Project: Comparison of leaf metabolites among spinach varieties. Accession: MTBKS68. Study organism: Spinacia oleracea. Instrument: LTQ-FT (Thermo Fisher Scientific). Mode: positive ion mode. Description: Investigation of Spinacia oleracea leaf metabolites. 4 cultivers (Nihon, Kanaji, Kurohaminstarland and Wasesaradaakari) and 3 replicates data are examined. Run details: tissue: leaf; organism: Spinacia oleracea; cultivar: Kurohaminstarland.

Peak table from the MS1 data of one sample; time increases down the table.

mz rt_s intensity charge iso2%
1219.778 3196 7.2e3 - -
299.699 3196 6.8e3 - -
810.433 3196 4.5e3 - -
766.510 3196 3.7e3 - -
236.187 3196 3.5e3 - -
600.422 3197 2.7e4 - -
749.520 3197 9.1e3 - -
299.710 3197 8.8e3 2 -
615.384 3197 4.0e3 - -
617.462 3197 3.9e3 - -
1125.615 3197 3.4e3 - -
236.184 3199 5.3e4 - -
766.547 3199 5.0e4 1 15
299.705 3199 2.3e4 2 -
780.563 3199 2.0e4 1 -
600.432 3199 1.1e4 - -
299.708 3199 7.6e3 2 -
455.400 3199 7.3e3 - -
618.406 3199 5.8e3 - -
117.590 3199 3.8e3 - -
771.503 3201 1.6e4 1 -
587.467 3201 8.2e3 - -
1106.671 3201 7.7e3 - -
583.424 3201 5.4e3 - -
787.476 3203 1.6e4 1 -
377.037 3203 4.7e3 - -
236.177 3203 3.5e3 - -
1101.721 3204 9.4e3 - -
188.019 3204 8.5e3 - -
189.018 3204 7.3e3 - -
758.587 3204 5.7e3 - -
1124.747 3204 3.0e3 - -
377.041 3206 4.9e4 - -
1200.767 3206 9.0e3 - -
718.599 3206 5.7e3 - -
759.536 3206 3.3e3 - -
304.641 3208 7.5e3 - -
610.266 3211 4.7e3 - -
236.184 3213 4.8e4 - -
189.019 3213 7.2e3 - -
